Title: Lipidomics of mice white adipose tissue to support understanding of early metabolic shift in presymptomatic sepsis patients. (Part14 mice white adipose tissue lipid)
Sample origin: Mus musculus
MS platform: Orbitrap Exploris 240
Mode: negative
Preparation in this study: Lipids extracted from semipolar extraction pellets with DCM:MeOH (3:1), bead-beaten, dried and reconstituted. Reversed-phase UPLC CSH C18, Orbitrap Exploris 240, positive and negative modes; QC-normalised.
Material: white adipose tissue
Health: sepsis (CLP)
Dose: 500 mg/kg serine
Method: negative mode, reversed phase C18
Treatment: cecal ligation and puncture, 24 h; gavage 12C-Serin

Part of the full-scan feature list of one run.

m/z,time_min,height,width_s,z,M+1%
966.195,10.90,2.8e5,7,1,83
894.156,10.90,1.8e5,14,1,79
875.144,10.90,1.0e5,13,1,82
446.906,10.92,9.1e4,16,-,-
246.852,10.93,1.7e5,12,-,-
352.853,10.93,1.6e5,18,-,-
433.871,10.93,1.3e5,16,-,-
387.097,10.95,1.1e5,15,1,38
743.139,10.96,3.0e5,11,-,-
502.859,10.96,2.2e5,14,-,-
570.846,10.96,2.1e5,18,-,-
248.849,10.96,1.9e5,13,-,-
576.863,10.96,1.4e5,18,-,-
248.960,10.97,3.0e5,10,-,-
761.390,10.97,1.2e5,9,1,39
892.176,10.97,1.2e5,9,-,-
293.178,10.97,9.8e4,11,-,-
554.869,10.97,9.2e4,14,-,-
652.479,10.98,7.5e5,8,-,-
679.497,10.98,6.2e5,12,1,41
311.169,10.98,5.1e5,20,1,20
715.424,10.98,3.6e5,10,1,55
248.900,10.98,2.5e5,12,-,-
297.153,10.98,2.5e5,18,1,23
799.399,10.98,2.3e5,12,-,-
320.886,10.98,1.8e5,16,-,-
733.507,10.98,1.2e5,11,-,-
250.847,10.98,1.1e5,12,-,-
314.078,10.98,1.0e5,19,-,-
309.174,10.98,1.0e5,8,-,-
760.424,10.98,9.1e4,10,-,-
378.858,10.98,9.0e4,14,-,-
440.889,11.00,4.7e5,14,-,-
678.496,11.00,3.8e5,10,-,-
491.359,11.00,2.8e5,15,-,-
744.139,11.00,2.5e5,10,1,77
378.918,11.00,2.4e5,18,-,-
508.876,11.00,2.3e5,17,-,-
203.087,11.00,1.9e5,17,-,-
1347.974,11.00,1.6e5,12,1,104
638.834,11.00,1.5e5,22,-,-
775.504,11.00,1.5e5,20,-,-
891.176,11.00,1.1e5,11,-,-
377.272,11.00,9.5e4,21,-,-
801.125,11.00,9.3e4,11,-,-
418.894,11.00,9.2e4,17,-,-
653.474,11.01,6.3e5,8,1,39
1332.003,11.01,1.7e5,10,1,88
226.966,11.01,1.4e5,15,-,-
316.887,11.01,1.1e5,13,-,-
277.184,11.01,1.0e5,13,-,-
288.936,11.02,4.9e5,13,1,18
1376.927,11.02,2.0e5,8,1,71
1131.133,11.02,1.9e5,12,1,110
265.148,11.02,1.5e5,10,-,-
759.390,11.02,1.2e5,9,1,45
820.480,11.02,1.2e5,8,-,-
321.904,11.02,1.2e5,105,-,-
456.862,11.02,1.2e5,15,-,-
326.188,11.02,1.1e5,18,-,-
203.082,11.02,1.1e5,10,-,-
372.901,11.03,3.0e5,18,-,-
421.226,11.03,2.9e5,12,1,29
1366.899,11.03,2.8e5,10,1,103
799.347,11.03,2.5e5,33,-,-
365.884,11.03,2.5e5,16,-,-
1356.870,11.03,2.4e5,13,-,-
1358.870,11.03,2.2e5,12,-,-
782.336,11.03,1.7e5,30,1,41
749.479,11.03,1.5e5,17,1,46
854.356,11.03,1.3e5,14,-,-
310.870,11.03,1.2e5,14,-,-
794.402,11.03,1.0e5,11,-,-
810.451,11.03,8.9e4,11,-,-
434.872,11.04,2.1e5,18,-,-
325.184,11.05,5.3e5,18,-,-
810.526,11.05,3.0e5,10,1,49
801.344,11.05,1.9e5,32,1,51
420.841,11.05,1.6e5,16,1,40
953.121,11.06,2.7e5,12,1,80
1357.873,11.06,2.2e5,12,-,-
239.903,11.06,2.0e5,20,-,-
205.988,11.06,1.8e5,14,-,-
774.345,11.06,1.8e5,32,1,51
872.497,11.06,1.7e5,10,1,52
1359.873,11.06,1.3e5,12,1,65
492.361,11.06,1.2e5,14,-,-
343.994,11.06,1.1e5,27,-,-
1087.126,11.06,1.0e5,7,1,59
878.513,11.07,1.2e5,8,1,47
1071.167,11.08,3.8e5,9,1,93
764.581,11.08,1.6e5,15,1,49
940.483,11.08,1.2e5,12,-,-
784.374,11.08,1.1e5,19,-,-
778.476,11.09,4.3e5,18,1,27
856.606,11.09,2.4e5,12,1,46
586.819,11.09,9.8e4,16,-,-
772.502,11.10,2.8e5,20,-,-
820.347,11.11,2.0e5,24,-,-
822.345,11.11,1.9e5,34,-,-
750.544,11.11,1.8e5,12,-,-
821.481,11.11,1.7e5,31,1,50
800.350,11.11,1.2e5,33,-,-
722.502,11.14,2.5e5,17,1,47
695.483,11.14,2.1e5,17,1,49
775.547,11.15,1.3e5,11,1,30
1117.139,11.17,9.6e4,12,-,-
1114.141,11.18,1.2e5,14,1,91
774.545,11.19,2.5e5,11,-,-
257.819,11.19,1.9e5,128,-,-
299.002,11.20,2.5e5,121,-,-
1106.110,11.20,1.1e5,27,1,75
215.868,11.26,6.5e5,120,-,-
239.949,11.26,4.9e5,36,-,-
217.866,11.26,4.5e5,119,-,-
225.897,11.26,4.5e5,38,-,-
229.921,11.26,3.9e5,121,-,-
352.853,11.26,2.2e5,3,-,-
830.377,11.26,2.2e5,20,1,64
231.931,11.26,2.0e5,5,-,-
271.921,11.26,1.9e5,21,-,-
313.968,11.26,1.8e5,108,-,-
227.894,11.26,1.5e5,9,-,-
241.946,11.26,1.5e5,39,-,-
821.350,11.26,1.4e5,22,-,-
823.347,11.26,1.1e5,33,-,-
361.889,11.26,1.0e5,4,-,-
219.862,11.26,9.9e4,17,-,-
307.936,11.26,9.4e4,19,-,-
1139.154,11.26,9.4e4,16,1,83
1025.162,11.27,5.7e5,11,1,90
664.309,11.27,1.1e5,9,1,47
221.842,11.29,5.4e5,123,-,-
840.405,11.29,9.3e4,17,-,-
790.596,11.31,1.1e5,21,1,51
263.889,11.32,2.1e5,121,-,-
352.853,11.39,2.7e5,3,-,-
225.798,11.39,1.1e5,3,-,-
482.811,11.39,1.0e5,5,-,-
988.046,11.48,4.0e5,10,1,68
986.048,11.49,3.0e5,10,1,88
743.139,11.50,2.3e5,12,1,65
977.153,11.50,1.8e5,9,1,76
996.077,11.51,2.4e5,10,1,92
748.354,11.57,1.8e5,11,-,-
738.325,11.58,4.8e5,11,-,-
667.496,11.59,9.1e4,11,1,47
740.322,11.61,5.0e5,11,1,38
739.328,11.61,2.3e5,10,-,-
750.354,11.61,1.1e5,9,1,45
800.340,11.69,3.8e5,12,1,49
810.369,11.69,1.6e5,11,1,51
731.527,11.80,1.2e5,10,1,50
813.387,11.81,1.0e5,13,-,-
799.515,11.81,1.0e5,9,1,51
1025.161,11.83,1.5e5,18,1,101
700.528,11.84,2.7e5,13,1,46
814.383,11.84,1.6e5,9,1,48
802.356,11.85,5.3e5,9,1,48
812.385,11.85,2.2e5,9,-,-
341.049,11.86,2.2e5,106,-,-
844.607,11.88,9.0e4,13,1,49
767.341,11.93,2.5e5,14,-,-
761.499,11.93,1.0e5,11,1,45
774.369,11.95,2.2e5,13,1,40
768.554,11.95,1.3e5,14,1,56
764.340,11.96,5.9e5,13,1,42
768.336,11.97,2.1e5,13,1,42
693.512,11.98,1.3e5,12,-,-
836.385,11.98,1.3e5,15,1,53
826.356,12.01,2.9e5,15,1,56
204.974,12.04,1.0e5,90,-,-
750.544,12.08,4.6e5,13,1,52
804.631,12.16,1.2e5,14,-,-
1102.088,12.17,1.8e5,11,1,59
710.338,12.18,2.1e5,11,1,48
700.309,12.19,5.8e5,11,1,40
803.628,12.19,2.7e5,13,-,-
704.304,12.19,2.2e5,11,1,32
349.944,12.19,8.9e4,71,-,-
1100.089,12.20,1.4e5,11,1,85
1079.188,12.20,1.0e5,11,1,106
1011.200,12.21,2.3e5,11,1,93
1138.063,12.21,1.1e5,13,1,87
1025.161,12.29,1.5e5,14,1,93
1028.157,12.29,1.0e5,9,-,-
242.898,12.31,1.0e5,76,-,-
221.889,12.33,1.5e5,76,-,-
806.591,12.33,1.3e5,15,1,49
207.837,12.36,6.0e5,89,-,-
205.840,12.36,6.0e5,90,-,-
352.853,12.36,2.3e5,3,-,-
303.939,12.36,2.2e5,73,-,-
305.936,12.36,1.4e5,69,-,-
482.811,12.36,1.0e5,5,-,-
660.709,12.36,9.3e4,4,-,-
209.834,12.37,2.2e5,85,-,-
219.892,12.37,1.8e5,72,-,-
201.802,12.37,9.4e4,69,-,-
255.822,12.48,2.0e5,153,-,-
724.487,12.54,2.7e5,13,1,23
231.918,12.54,2.5e5,120,-,-
770.332,12.54,2.0e5,15,1,61
751.329,12.54,1.6e5,17,-,-
732.319,12.54,1.4e5,14,1,31
773.332,12.54,9.8e4,12,1,68
724.330,12.55,1.6e5,16,-,-
749.331,12.56,2.3e5,16,-,-
780.364,12.56,1.8e5,14,1,68
771.465,12.56,1.7e5,13,1,40
722.486,12.56,1.6e5,13,-,-
645.467,12.57,1.6e5,13,1,52
654.500,12.58,3.3e5,12,-,-
723.483,12.59,6.8e5,14,-,-
727.458,12.59,5.4e5,12,1,39
731.322,12.59,3.4e5,16,-,-
772.330,12.59,2.1e5,16,-,-
790.391,12.59,1.1e5,11,-,-
231.871,12.59,9.3e4,43,-,-
672.486,12.60,1.9e5,13,1,42
1028.158,12.61,1.7e5,10,1,58
739.354,12.62,3.7e5,15,1,52
1025.161,12.62,2.9e5,10,1,100
1070.206,12.62,1.2e5,10,-,-
1060.154,12.62,1.2e5,9,-,-
550.798,12.62,1.1e5,6,-,-
747.385,12.62,1.0e5,8,-,-
283.856,12.62,9.2e4,108,-,-
491.359,12.63,1.1e5,13,1,32
1045.127,12.66,5.9e5,13,-,-
1035.230,12.66,5.7e5,13,1,84
1064.186,12.66,4.5e5,7,1,94
469.781,12.66,3.0e5,5,-,-
1049.123,12.66,2.8e5,14,-,-
746.382,12.66,2.4e5,10,-,-
241.946,12.66,1.9e5,13,-,-
231.932,12.66,1.6e5,10,-,-
307.936,12.66,1.0e5,14,-,-
855.659,12.67,2.9e5,14,1,57
726.544,12.67,1.9e5,12,-,-
1048.123,12.69,4.6e5,13,-,-
212.911,12.69,1.2e5,5,-,-
1044.126,12.70,6.1e5,14,-,-
1036.095,12.70,1.7e5,11,1,70
834.613,12.70,1.3e5,16,-,-
1034.097,12.70,1.0e5,11,1,93
1050.120,12.71,1.5e5,12,1,46
778.337,12.71,1.2e5,12,-,-
900.594,12.71,1.1e5,11,1,45
833.610,12.76,4.1e5,16,-,-
305.936,12.76,1.1e5,11,-,-
223.840,12.78,1.1e5,121,-,-
829.643,12.79,1.4e5,14,-,-
828.372,12.80,9.4e4,9,1,51
1102.087,12.81,2.7e5,9,1,66
1100.088,12.81,2.4e5,9,1,92
1092.057,12.81,1.0e5,9,1,80
802.356,12.82,2.5e5,14,1,46
1079.187,12.85,5.7e5,10,1,92
1003.170,12.85,3.5e5,12,1,78
1029.193,12.85,2.6e5,9,1,86
812.385,12.85,1.2e5,9,-,-
252.997,12.85,1.0e5,45,-,-
1001.171,12.87,3.0e5,11,1,98
229.874,12.87,2.2e5,124,-,-
1110.117,12.88,1.1e5,11,1,91
1028.192,12.89,2.4e5,10,-,-
672.486,12.89,9.5e4,14,-,-
816.405,12.90,9.1e4,18,-,-
814.383,12.90,9.0e4,13,-,-
731.527,12.92,1.5e5,17,-,-
808.375,12.92,1.2e5,18,-,-
753.473,12.93,6.2e5,13,1,47
798.346,12.93,2.2e5,20,-,-
758.336,12.93,1.5e5,14,-,-
807.380,12.93,1.0e5,16,-,-
797.481,12.95,1.8e5,14,-,-
775.347,12.96,2.9e5,22,-,-
698.502,12.96,2.2e5,18,1,46
777.345,12.96,1.9e5,20,-,-
806.380,12.96,1.4e5,18,-,-
489.829,12.96,1.3e5,151,-,-
799.347,12.96,1.2e5,19,-,-
671.483,12.97,1.7e5,15,-,-
755.479,12.99,9.7e4,10,-,-
750.345,13.00,1.7e5,16,-,-
796.348,13.01,2.0e5,20,1,68
794.570,13.01,1.1e5,12,-,-
261.892,13.07,3.2e5,120,-,-
1102.088,13.07,2.1e5,3,1,78
1100.089,13.07,1.6e5,3,1,102
1033.188,13.07,1.1e5,3,-,-
416.074,13.07,9.7e4,7,-,-
1030.192,13.08,5.6e5,3,1,61
1003.170,13.08,5.3e5,5,1,66
1029.195,13.08,5.1e5,3,-,-
1001.171,13.08,4.5e5,5,1,84
610.541,13.08,1.8e5,8,-,-
1110.117,13.08,1.7e5,4,1,106
616.224,13.08,1.2e5,7,-,-
1092.058,13.08,9.7e4,3,1,78
303.939,13.08,9.2e4,5,-,-
493.242,13.09,3.8e5,22,1,27
502.138,13.09,2.9e5,45,1,34
1139.153,13.09,2.5e5,3,1,105
1062.138,13.09,1.3e5,4,1,106
346.018,13.09,1.2e5,43,-,-
1061.139,13.09,1.1e5,4,-,-
618.222,13.09,9.3e4,7,1,47
512.166,13.11,2.2e5,40,-,-
765.370,13.12,3.9e5,5,1,61
805.104,13.12,2.6e5,5,1,44
1016.197,13.12,1.9e5,5,1,30
776.350,13.12,1.3e5,21,-,-
439.888,13.12,1.0e5,5,-,-
371.900,13.12,9.5e4,11,-,-
1088.127,13.13,1.8e5,5,1,48
896.154,13.13,1.8e5,6,1,59
1077.164,13.13,1.6e5,5,-,-
1308.871,13.13,1.5e5,4,1,101
936.112,13.13,1.2e5,5,1,83
495.108,13.13,9.4e4,5,-,-
748.502,13.14,2.1e5,6,-,-
576.863,13.14,1.6e5,5,-,-
725.479,13.14,1.3e5,4,-,-
753.384,13.14,1.1e5,3,-,-
421.226,13.15,6.4e5,6,1,23
297.153,13.15,4.9e5,6,1,23
1119.210,13.15,3.4e5,4,1,51
265.148,13.15,3.0e5,12,-,-
1237.144,13.15,2.9e5,4,-,-
248.849,13.15,2.6e5,5,-,-
692.428,13.15,2.3e5,3,-,-
246.852,13.15,2.2e5,4,-,-
1235.144,13.15,1.9e5,3,1,113
572.432,13.15,1.8e5,3,-,-
446.905,13.15,1.5e5,5,-,-
250.847,13.15,1.5e5,5,-,-
496.103,13.15,1.4e5,6,-,-
858.622,13.15,1.3e5,6,-,-
394.891,13.15,1.3e5,4,-,-
493.111,13.15,1.2e5,5,-,-
337.205,13.15,1.2e5,4,-,-
953.233,13.15,8.9e4,3,-,-
494.106,13.16,4.4e5,14,-,-
1318.899,13.16,3.6e5,4,1,87
1284.004,13.16,3.5e5,3,1,81
1328.928,13.16,3.4e5,3,1,75
691.425,13.16,2.9e5,4,-,-
277.184,13.16,2.8e5,4,-,-
492.361,13.16,2.7e5,5,-,-
1087.214,13.16,2.0e5,4,-,-
293.179,13.16,2.0e5,3,-,-
309.174,13.16,1.9e5,4,-,-
796.478,13.16,1.9e5,3,-,-
239.903,13.16,1.7e5,6,-,-
449.312,13.16,1.7e5,5,-,-
305.216,13.16,1.5e5,4,-,-
1146.094,13.16,1.3e5,3,1,86
829.644,13.16,1.2e5,5,1,57
1221.187,13.16,1.0e5,5,-,-
288.936,13.17,5.5e5,12,1,19
1179.181,13.17,2.8e5,3,-,-
508.876,13.17,2.5e5,16,-,-
735.390,13.17,1.9e5,4,1,75
1026.250,13.17,1.8e5,3,-,-
299.866,13.17,1.3e5,3,-,-
456.862,13.17,1.2e5,5,-,-
440.889,13.18,4.6e5,14,-,-
227.493,13.20,2.8e5,7,-,-
420.841,13.20,1.7e5,16,-,-
1125.267,13.21,4.6e5,3,-,-
1127.267,13.21,4.5e5,3,-,-
248.900,13.21,3.1e5,11,-,-
226.966,13.21,2.9e5,8,-,-
954.121,13.21,2.2e5,8,-,-
1143.163,13.22,4.5e5,5,1,95
803.195,13.22,4.3e5,5,1,50
201.071,13.22,4.0e5,7,-,-
878.217,13.22,2.9e5,6,1,77
343.994,13.22,2.7e5,13,-,-
203.074,13.23,6.3e5,5,-,-
877.209,13.23,2.7e5,5,-,-
205.988,13.25,3.6e5,10,-,-
779.488,13.26,5.4e5,7,-,-
1380.957,13.26,4.5e5,3,1,110
1336.034,13.26,3.7e5,3,1,77
812.541,13.26,3.3e5,4,-,-
950.164,13.26,2.7e5,6,-,-
496.103,13.26,2.1e5,4,-,-
662.573,13.26,1.5e5,3,-,-
492.109,13.27,5.2e5,7,1,29
377.273,13.27,3.5e5,8,-,-
763.405,13.27,2.9e5,3,-,-
277.184,13.27,2.2e5,3,-,-
293.178,13.27,2.1e5,2,-,-
774.518,13.27,1.9e5,5,-,-
776.360,13.27,1.9e5,3,-,-
805.623,13.27,1.6e5,3,-,-
248.849,13.27,1.6e5,4,-,-
